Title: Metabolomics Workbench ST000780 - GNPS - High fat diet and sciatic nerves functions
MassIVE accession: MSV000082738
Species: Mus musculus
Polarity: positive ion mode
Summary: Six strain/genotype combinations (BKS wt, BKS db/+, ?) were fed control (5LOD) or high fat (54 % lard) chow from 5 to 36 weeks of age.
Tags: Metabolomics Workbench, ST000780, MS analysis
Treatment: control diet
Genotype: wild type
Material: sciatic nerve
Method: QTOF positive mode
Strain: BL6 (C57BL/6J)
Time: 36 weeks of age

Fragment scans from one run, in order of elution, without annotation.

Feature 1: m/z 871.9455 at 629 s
184.0739;100 | 185.0774;9 | 573.4880;6 | 574.4952;9 | 575.5007;5 | 576.5013;4 | 599.5077;5 | 600.5002;8 | 601.5185;5 | 687.6169;4 | 813.6780;7 | 854.7275;5

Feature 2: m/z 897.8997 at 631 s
184.0720;16 | 561.4915;10 | 575.5004;52 | 576.5032;12 | 577.5096;10 | 589.5149;100 | 591.5333;68 | 598.4851;12 | 599.4939;12 | 600.5091;24 | 601.5169;54 | 602.5199;13 | 603.5333;91 | 615.5358;11 | 617.5454;37 | 626.5043;10 | 880.7386;17 | 888.8113;10

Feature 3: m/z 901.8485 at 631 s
263.2372;6 | 265.2530;6 | 339.2896;7 | 576.5027;5 | 577.5161;4 | 578.5199;9 | 599.5008;5 | 600.5042;11 | 601.5128;78 | 602.5165;100 | 603.5295;54 | 604.5313;68 | 627.5316;4 | 628.5353;11 | 630.5500;5 | 866.7611;10 | 884.7695;55 | 898.9093;6

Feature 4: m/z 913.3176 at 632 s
287.2373;2 | 589.5159;3 | 591.5336;14 | 592.5357;7 | 599.5121;3 | 607.8586;4 | 608.8614;23 | 609.8612;25 | 610.8691;22 | 611.8738;16 | 612.8815;9 | 613.5177;5 | 613.8912;4 | 625.5187;4 | 627.5257;3 | 895.7842;3 | 906.7676;14 | 913.3160;100

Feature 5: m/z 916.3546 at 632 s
59.0631;7 | 601.5173;6 | 602.5226;12 | 603.5295;4 | 604.5328;1 | 610.8711;9 | 611.8771;100 | 612.8851;95 | 613.8909;34 | 614.8912;4 | 615.5381;6 | 616.5346;14 | 617.5438;9 | 618.5536;10 | 619.5374;1 | 619.5621;2 | 898.8032;1 | 899.7815;1

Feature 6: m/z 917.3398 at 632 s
59.0639;1 | 602.5229;1 | 603.5248;1 | 610.8879;1 | 611.8762;6 | 612.8840;72 | 613.8901;40 | 614.8954;3 | 616.5332;1 | 617.5392;2 | 618.5490;1 | 619.5620;1 | 917.3448;100

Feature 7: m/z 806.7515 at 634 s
85.1028;1 | 184.0724;4 | 311.2611;1 | 507.4775;11 | 509.4860;22 | 521.4525;5 | 533.4906;15 | 535.5060;100 | 547.4725;17 | 549.4849;5 | 561.5197;27 | 563.5380;8 | 575.4885;2 | 691.6430;7 | 691.6718;2 | 789.6802;1 | 789.7311;13 | 806.7531;53

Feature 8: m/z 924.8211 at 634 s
203.1813;4 | 269.2254;3 | 287.2369;5 | 293.2328;4 | 295.2419;5 | 311.2368;5 | 313.2599;9 | 339.2938;7 | 577.5161;100 | 579.5306;89 | 601.5149;6 | 603.5314;56 | 623.5018;24 | 625.5137;52 | 627.5327;7 | 651.5312;57 | 907.7719;39 | 921.8208;3

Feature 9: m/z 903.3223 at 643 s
247.2417;2 | 265.2529;6 | 339.2892;4 | 575.5001;4 | 576.5023;1 | 577.5151;3 | 601.5157;19 | 601.5937;2 | 602.5201;6 | 603.5281;100 | 604.5331;46 | 605.5441;20 | 606.5494;6 | 629.5465;5 | 630.5492;2 | 631.5629;3 | 885.7852;9 | 886.7870;6

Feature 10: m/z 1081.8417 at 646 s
116.9690;6 | 134.9782;1 | 184.0744;2 | 195.0363;100 | 196.0393;21 | 197.0420;3 | 886.7231;1 | 887.7264;9

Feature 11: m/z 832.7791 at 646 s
184.0735;1 | 240.2696;2 | 339.2495;1 | 547.4662;4 | 549.4822;8 | 559.4700;2 | 561.5026;2 | 575.4995;100 | 577.5184;3 | 691.6410;3 | 717.6766;2 | 774.5869;1 | 815.7417;1 | 832.7670;38

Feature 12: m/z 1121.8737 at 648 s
116.9696;4 | 195.0361;34 | 237.0834;100 | 259.0642;7 | 261.1083;4 | 486.3148;13 | 487.3167;6 | 878.8275;4 | 883.7843;6 | 884.7648;3 | 885.7701;23 | 907.7878;4 | 909.7628;4 | 927.7531;12 | 927.7858;4 | 986.8310;3 | 1103.9840;6 | 1104.9379;11

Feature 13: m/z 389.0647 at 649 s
116.9693;30 | 134.9791;5 | 152.9901;2 | 195.0373;100 | 329.0084;1 | 371.0565;16 | 389.0672;5

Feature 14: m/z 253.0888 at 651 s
59.0640;42 | 88.9384;3 | 114.9538;3 | 116.9693;75 | 134.9799;7 | 152.9910;3 | 193.0071;2 | 195.0371;100 | 253.0903;8

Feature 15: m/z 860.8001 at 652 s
184.0745;5 | 537.5270;3 | 551.5125;3 | 561.5204;52 | 563.5377;82 | 565.5477;2 | 573.4843;3 | 575.5006;13 | 577.5178;4 | 578.5215;1 | 579.5339;6 | 587.5370;26 | 589.5519;26 | 601.5184;13 | 603.5340;10 | 675.6270;9 | 843.7776;23 | 860.7957;100

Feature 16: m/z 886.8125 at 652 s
184.0740;45 | 537.5225;7 | 563.5355;7 | 587.5361;66 | 589.5520;100 | 591.5632;5 | 599.4963;4 | 601.5143;20 | 603.5283;4 | 613.5532;8 | 615.5663;5 | 627.5306;4 | 869.7929;34 | 883.7697;7

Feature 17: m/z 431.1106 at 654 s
116.9688;18 | 134.9795;4 | 152.9907;1 | 195.0366;73 | 237.0842;100 | 431.1118;6

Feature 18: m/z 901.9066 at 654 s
184.0732;28 | 185.0770;4 | 579.5292;10 | 601.5150;50 | 602.5195;100 | 603.5334;25 | 604.5338;49 | 866.7640;3 | 884.7722;16 | 898.8746;2

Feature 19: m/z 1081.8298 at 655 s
116.9683;6 | 195.0368;100 | 887.7264;3 | 1081.8285;75

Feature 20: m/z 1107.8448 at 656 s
116.9687;5 | 195.0367;97 | 259.0626;2 | 871.7709;7 | 1107.8457;100

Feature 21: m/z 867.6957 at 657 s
253.2532;5 | 254.2565;2 | 327.2897;2 | 577.6805;2 | 578.6791;4 | 579.5294;85 | 580.5331;100 | 581.5378;1 | 581.7628;2 | 581.9086;2 | 582.1130;7 | 582.2997;1 | 582.4807;2 | 594.5514;1 | 865.0300;4

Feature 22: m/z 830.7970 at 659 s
184.0728;6 | 237.2263;1 | 517.4605;2 | 531.5084;4 | 533.5251;70 | 535.5389;3 | 557.5260;4 | 559.5382;49 | 561.5542;1 | 587.5631;2 | 668.6611;2 | 689.6389;28 | 715.6569;4 | 770.5108;2 | 772.6135;2 | 812.6912;2 | 813.7667;9 | 830.7896;100

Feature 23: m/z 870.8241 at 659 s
184.0739;63 | 549.4860;6 | 571.4633;8 | 573.4847;56 | 575.5019;14 | 579.5307;9 | 580.5339;38 | 581.5402;90 | 582.5409;100 | 583.5439;56 | 597.4896;5 | 599.5029;31 | 601.5199;3 | 606.4493;3 | 685.6108;5 | 853.7001;4 | 853.7280;15

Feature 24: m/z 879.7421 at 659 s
265.2523;2 | 550.4918;2 | 551.5032;2 | 552.5064;4 | 577.5178;49 | 578.5218;88 | 579.5316;49 | 580.5350;78 | 597.4825;3 | 604.5355;4 | 605.5465;49 | 606.5528;100 | 608.5695;2 | 862.7877;4 | 871.7637;6

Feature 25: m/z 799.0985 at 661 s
217.0189;57 | 393.0320;4 | 411.0462;100 | 587.0665;4 | 605.0718;29 | 781.0727;1 | 799.1030;12

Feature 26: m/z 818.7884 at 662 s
184.0737;26 | 185.0779;4 | 519.4399;8 | 519.5133;21 | 521.4565;9 | 521.5295;13 | 545.4536;5 | 545.5302;11 | 547.4711;79 | 547.5438;72 | 561.5643;5 | 573.4854;10 | 573.5640;7 | 575.4978;8 | 575.5726;4 | 633.5813;17 | 760.5794;60 | 818.7852;100

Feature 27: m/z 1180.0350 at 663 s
599.5052;6 | 600.5042;5 | 601.5188;7 | 602.5208;7 | 603.5288;3 | 604.5391;2 | 614.6133;2 | 632.6325;4 | 794.6807;45 | 811.6794;2 | 879.7377;5 | 880.7427;14 | 881.7561;5 | 882.7572;16 | 1145.0248;3 | 1162.0520;4 | 1163.0422;22 | 1180.0229;100

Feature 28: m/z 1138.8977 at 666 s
164.0091;1 | 195.0365;1 | 339.2877;1 | 414.2732;2 | 459.2473;6 | 502.2899;56 | 752.5535;40 | 1138.9054;100

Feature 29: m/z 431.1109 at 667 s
116.9684;17 | 134.9799;3 | 152.9896;2 | 195.0364;75 | 237.0835;100 | 431.1112;8

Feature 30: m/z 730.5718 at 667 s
265.2534;1 | 294.3159;4 | 339.2891;93 | 392.2917;48 | 466.3288;1 | 589.5502;2 | 712.5621;4 | 728.2287;1 | 730.5695;100
